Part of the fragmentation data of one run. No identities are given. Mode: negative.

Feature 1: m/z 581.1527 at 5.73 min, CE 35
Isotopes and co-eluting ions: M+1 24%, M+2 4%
	[123.0448,13]
	[203.0013,100]
	[204.0048,5]

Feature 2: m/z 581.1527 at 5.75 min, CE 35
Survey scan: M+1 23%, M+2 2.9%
	[123.0448,15]
	[203.0013,100]
	[204.0046,7]
	[212.0018,3]

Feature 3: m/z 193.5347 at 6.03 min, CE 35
	[93.0343,31]
	[150.0557,100]

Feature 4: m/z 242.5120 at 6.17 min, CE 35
	[57.0345,4]
	[59.0137,4]
	[74.0245,3]
	[79.9571,68]
	[80.9649,16]
	[114.0921,16]
	[147.0322,18]
	[153.0301,4]
	[162.0556,100]
	[163.0396,8]
	[163.0587,10]
	[163.0759,23]
	[181.1228,8]
	[198.1205,3]
	[200.1286,7]
	[201.1233,3]

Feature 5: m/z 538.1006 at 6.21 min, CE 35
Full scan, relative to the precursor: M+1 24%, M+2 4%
	[79.9570,4]
	[107.0499,12]
	[187.0064,100]
	[188.0099,6]

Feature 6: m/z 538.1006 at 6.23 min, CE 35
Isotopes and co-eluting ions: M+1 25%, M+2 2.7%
	[79.9570,6]
	[107.0499,12]
	[187.0064,100]
	[188.0099,7]

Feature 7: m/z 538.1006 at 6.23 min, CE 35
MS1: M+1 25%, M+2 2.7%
	[79.9571,7]
	[107.0499,14]
	[108.0531,5]
	[187.0064,100]
	[188.0099,37]
	[189.0019,18]
	[189.0113,3]

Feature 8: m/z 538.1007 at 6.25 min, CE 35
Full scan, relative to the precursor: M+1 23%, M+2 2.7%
	[79.9570,5]
	[107.0499,12]
	[187.0064,100]
	[188.0100,6]

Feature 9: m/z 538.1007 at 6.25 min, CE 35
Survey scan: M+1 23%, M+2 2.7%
	[79.9571,6]
	[107.0499,15]
	[108.0532,6]
	[187.0064,100]
	[188.0099,42]
	[189.0019,17]
	[189.0112,4]

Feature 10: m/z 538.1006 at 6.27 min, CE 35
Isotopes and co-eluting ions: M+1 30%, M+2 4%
	[79.9571,5]
	[107.0500,15]
	[108.0534,3]
	[187.0065,100]
	[188.0099,39]
	[189.0020,19]
	[189.0115,3]

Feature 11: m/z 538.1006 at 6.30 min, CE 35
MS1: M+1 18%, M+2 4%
	[79.9569,4]
	[107.0499,12]
	[187.0064,100]
	[188.0099,7]

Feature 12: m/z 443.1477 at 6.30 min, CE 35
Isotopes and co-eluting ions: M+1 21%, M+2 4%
	[79.9571,6]
	[107.0498,18]
	[187.0064,100]
	[188.0098,6]

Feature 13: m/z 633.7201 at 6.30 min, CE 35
	[79.9569,4]
	[107.0499,7]
	[187.0064,100]
	[188.0099,6]

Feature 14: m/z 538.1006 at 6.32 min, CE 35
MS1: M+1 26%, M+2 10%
	[79.9570,5]
	[107.0499,12]
	[187.0064,100]
	[188.0099,8]

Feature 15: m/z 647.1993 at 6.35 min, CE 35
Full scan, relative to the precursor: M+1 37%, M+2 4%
	[79.9571,3]
	[107.0498,6]
	[187.0064,100]
	[188.0099,6]

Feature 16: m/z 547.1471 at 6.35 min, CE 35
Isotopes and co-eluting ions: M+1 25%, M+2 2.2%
	[79.9570,5]
	[107.0499,10]
	[187.0064,100]
	[188.0099,6]

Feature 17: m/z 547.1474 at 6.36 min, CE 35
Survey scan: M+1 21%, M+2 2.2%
	[79.9571,5]
	[107.0499,11]
	[187.0064,100]
	[188.0100,6]
	[427.1969,3]

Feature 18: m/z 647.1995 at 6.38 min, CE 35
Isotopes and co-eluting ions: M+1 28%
	[79.9570,3]
	[107.0498,8]
	[187.0064,100]
	[188.0099,6]

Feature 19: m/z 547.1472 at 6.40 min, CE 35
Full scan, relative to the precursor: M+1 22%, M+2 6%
	[79.9571,5]
	[107.0499,11]
	[120.0121,3]
	[187.0064,100]
	[188.0099,7]
	[427.1963,9]

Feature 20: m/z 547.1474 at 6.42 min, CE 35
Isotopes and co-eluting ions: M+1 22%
	[79.9570,4]
	[107.0498,11]
	[113.0241,4]
	[120.0122,4]
	[187.0064,100]
	[188.0099,7]
	[189.0020,3]
	[427.1959,9]

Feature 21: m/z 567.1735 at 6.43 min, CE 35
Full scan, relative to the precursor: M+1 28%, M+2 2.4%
	[79.9570,3]
	[107.0499,8]
	[187.0064,100]
	[188.0100,6]

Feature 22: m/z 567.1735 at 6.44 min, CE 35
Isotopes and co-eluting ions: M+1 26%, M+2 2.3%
	[79.9571,4]
	[107.0499,7]
	[187.0065,100]
	[188.0101,6]

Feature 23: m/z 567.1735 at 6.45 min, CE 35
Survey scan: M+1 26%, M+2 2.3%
	[79.9571,4]
	[107.0499,9]
	[108.0531,4]
	[187.0065,100]
	[188.0099,37]
	[189.0020,17]
	[189.0113,3]

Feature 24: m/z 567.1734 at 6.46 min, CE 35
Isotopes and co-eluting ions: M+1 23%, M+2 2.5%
	[79.9570,3]
	[107.0498,8]
	[187.0064,100]
	[188.0098,6]

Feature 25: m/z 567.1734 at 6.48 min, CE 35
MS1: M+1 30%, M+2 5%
	[79.9569,3]
	[107.0498,9]
	[187.0064,100]
	[188.0098,8]

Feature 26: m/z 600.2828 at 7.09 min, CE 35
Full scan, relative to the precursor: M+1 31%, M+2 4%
	[96.9598,62]
	[600.2830,100]

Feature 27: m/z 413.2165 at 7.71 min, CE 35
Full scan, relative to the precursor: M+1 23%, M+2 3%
	[57.0345,6]
	[59.0137,23]
	[71.0136,37]
	[72.9928,6]
	[73.0294,5]
	[75.0085,100]
	[83.0137,3]
	[85.0292,60]
	[86.0326,3]
	[87.0085,18]
	[89.0242,6]
	[95.0135,6]
	[99.0084,13]
	[101.0242,3]
	[112.0163,11]
	[113.0241,93]
	[114.0277,3]
	[115.0036,6]
	[116.0112,6]
	[117.0191,4]
	[129.0192,4]
	[157.0140,5]
	[175.0244,4]
	[219.1750,4]
	[353.1969,4]
	[413.2198,71]

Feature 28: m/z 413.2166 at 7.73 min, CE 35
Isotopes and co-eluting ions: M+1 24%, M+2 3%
	[57.0345,9]
	[59.0137,22]
	[71.0136,43]
	[72.9929,4]
	[73.0294,6]
	[75.0085,100]
	[83.0135,3]
	[85.0292,73]
	[87.0084,18]
	[89.0241,9]
	[95.0137,7]
	[96.9598,5]
	[99.0084,12]
	[101.0242,6]
	[112.0163,11]
	[113.0241,96]
	[114.0274,4]
	[115.0034,6]
	[116.0114,6]
	[117.0190,6]
	[129.0190,4]
	[157.0140,9]
	[175.0244,4]
	[219.1748,5]
	[275.1773,3]
	[353.1946,4]
	[413.2213,66]

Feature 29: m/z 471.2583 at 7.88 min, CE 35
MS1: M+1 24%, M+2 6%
	[59.0137,27]
	[71.0137,30]
	[72.9929,12]
	[75.0085,52]
	[85.0292,53]
	[87.0084,12]
	[89.0241,6]
	[95.0137,10]
	[96.9598,12]
	[98.9558,6]
	[99.0085,15]
	[103.0034,11]
	[113.0241,100]
	[115.0035,6]
	[117.0192,7]
	[129.0192,5]
	[157.0139,8]
	[175.0247,11]
	[193.0350,8]
	[233.1903,6]
	[251.2009,23]
	[277.2167,5]
	[295.1914,23]
	[295.2267,41]
	[296.2308,8]
	[409.2583,11]
	[453.2473,5]
	[471.2526,51]

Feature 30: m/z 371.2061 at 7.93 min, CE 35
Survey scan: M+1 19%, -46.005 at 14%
	[57.0344,14]
	[59.0136,22]
	[71.0136,15]
	[72.9930,4]
	[73.0294,4]
	[75.0085,100]
	[83.0137,4]
	[85.0292,94]
	[87.0084,9]
	[89.0242,5]
	[95.0135,18]
	[99.0084,11]
	[103.0036,4]
	[112.0162,3]
	[113.0241,90]
	[114.0275,3]
	[115.0035,5]
	[117.0191,6]
	[129.0189,10]
	[132.0056,3]
	[157.0139,7]
	[175.0243,4]
	[195.1384,34]
	[353.1947,8]
	[353.2339,3]
	[371.2099,98]

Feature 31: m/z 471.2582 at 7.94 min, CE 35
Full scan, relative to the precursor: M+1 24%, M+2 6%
	[57.0345,5]
	[59.0137,28]
	[71.0136,37]
	[72.9930,9]
	[75.0085,74]
	[85.0292,59]
	[87.0085,13]
	[89.0242,9]
	[95.0136,10]
	[96.9597,13]
	[99.0084,14]
	[101.0240,5]
	[103.0035,10]
	[113.0241,100]
	[115.0033,7]
	[117.0192,7]
	[129.0191,8]
	[157.0138,9]
	[175.0241,13]
	[233.1906,7]
	[251.2008,14]
	[277.2161,12]
	[295.1923,16]
	[295.2270,51]
	[296.2304,10]
	[409.2584,10]
	[453.2496,5]
	[471.2529,90]

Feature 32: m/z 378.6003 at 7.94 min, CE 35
	[298.1440,100]
	[299.1471,19]

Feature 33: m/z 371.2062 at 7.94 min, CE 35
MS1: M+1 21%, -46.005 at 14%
	[57.0344,10]
	[59.0137,17]
	[71.0136,10]
	[72.9930,3]
	[73.0293,4]
	[75.0085,92]
	[79.9571,3]
	[83.0135,5]
	[85.0292,77]
	[86.0326,3]
	[87.0086,5]
	[89.0240,3]
	[95.0136,11]
	[99.0085,6]
	[112.0164,5]
	[113.0241,59]
	[115.0035,5]
	[117.0191,4]
	[129.0192,6]
	[157.0135,7]
	[175.0242,5]
	[195.1383,14]
	[311.1858,4]
	[353.1957,7]
	[371.2095,100]

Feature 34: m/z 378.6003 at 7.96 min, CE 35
	[298.1438,100]
	[299.1470,17]

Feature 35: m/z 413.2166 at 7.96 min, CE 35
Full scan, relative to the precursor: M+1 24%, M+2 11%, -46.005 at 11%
	[55.0188,5]
	[57.0345,9]
	[59.0137,26]
	[71.0136,40]
	[72.9929,5]
	[73.0294,6]
	[75.0085,100]
	[83.0138,4]
	[85.0292,93]
	[87.0085,13]
	[89.0241,15]
	[95.0136,5]
	[96.9599,4]
	[99.0085,17]
	[101.0242,7]
	[112.0163,6]
	[113.0241,93]
	[114.0274,4]
	[115.0035,6]
	[116.0114,8]
	[129.0188,3]
	[157.0139,6]
	[175.0240,5]
	[207.1748,5]
	[219.1744,13]
	[237.1854,17]
	[295.1909,4]
	[413.2199,67]

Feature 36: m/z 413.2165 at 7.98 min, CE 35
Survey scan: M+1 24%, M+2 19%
	[55.0189,3]
	[57.0345,12]
	[59.0136,26]
	[71.0136,35]
	[72.9930,8]
	[73.0294,6]
	[75.0085,94]
	[83.0136,5]
	[85.0292,94]
	[87.0084,14]
	[89.0240,15]
	[95.0136,9]
	[96.9596,5]
	[99.0084,10]
	[101.0242,8]
	[112.0163,6]
	[113.0241,100]
	[114.0275,4]
	[115.0035,7]
	[116.0112,24]
	[129.0191,6]
	[157.0139,8]
	[162.0227,12]
	[207.1747,6]
	[219.1746,19]
	[235.1704,4]
	[237.1856,15]
	[413.2210,69]

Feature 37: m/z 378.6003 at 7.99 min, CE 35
	[73.0115,5]
	[84.0452,27]
	[162.0225,71]
	[163.0261,3]
	[175.1123,9]
	[298.1439,100]
	[299.1469,18]

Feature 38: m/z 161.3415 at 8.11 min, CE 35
	[57.0345,36]
	[59.0136,100]
	[73.0294,29]
	[85.0293,30]
	[99.0448,90]
	[101.0241,67]
	[143.0708,28]

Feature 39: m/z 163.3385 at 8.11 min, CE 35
	[59.0136,48]
	[119.0500,100]
	[120.0451,81]
	[127.8695,29]
	[136.0398,49]

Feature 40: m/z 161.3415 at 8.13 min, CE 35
	[57.0344,76]
	[59.0137,100]
	[99.0449,68]

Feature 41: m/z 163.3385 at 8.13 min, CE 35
	[118.9926,43]
	[119.0498,87]
	[120.0450,100]
	[136.0404,41]

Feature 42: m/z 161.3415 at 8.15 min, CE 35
	[57.0345,49]
	[59.0137,100]
	[85.0293,34]
	[99.0447,79]
	[99.1353,27]
	[101.0241,46]
	[118.0413,30]

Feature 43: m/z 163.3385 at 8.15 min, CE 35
	[59.0137,50]
	[119.0499,95]
	[120.0451,100]
	[136.0401,97]

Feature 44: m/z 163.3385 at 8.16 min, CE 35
	[119.0498,100]
	[120.0450,92]
	[136.0399,31]

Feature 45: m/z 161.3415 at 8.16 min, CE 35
	[57.0344,45]
	[59.0137,63]
	[99.0449,100]
	[101.0241,41]
	[131.0344,38]

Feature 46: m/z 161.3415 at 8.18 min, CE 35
	[57.0221,35]
	[59.0137,64]
	[99.0449,100]
	[115.0759,38]

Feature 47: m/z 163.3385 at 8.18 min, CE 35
	[59.0137,59]
	[119.0499,100]
	[120.0453,87]
	[136.0398,68]

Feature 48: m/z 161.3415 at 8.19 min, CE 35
	[57.0345,36]
	[59.0137,92]
	[73.0294,37]
	[84.0450,41]
	[93.8774,41]
	[99.0448,100]

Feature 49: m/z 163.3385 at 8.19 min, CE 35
	[59.0136,63]
	[119.0500,100]
	[120.0452,75]
	[136.0401,93]

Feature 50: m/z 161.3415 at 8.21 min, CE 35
	[56.8992,51]
	[57.0346,61]
	[59.0137,99]
	[69.9917,42]
	[74.0371,45]
	[85.0291,60]
	[99.0447,100]
	[130.1466,43]

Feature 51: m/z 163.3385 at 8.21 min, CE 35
	[119.0497,92]
	[120.0452,100]

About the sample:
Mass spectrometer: Thermo Orbitrap Exploris 480
This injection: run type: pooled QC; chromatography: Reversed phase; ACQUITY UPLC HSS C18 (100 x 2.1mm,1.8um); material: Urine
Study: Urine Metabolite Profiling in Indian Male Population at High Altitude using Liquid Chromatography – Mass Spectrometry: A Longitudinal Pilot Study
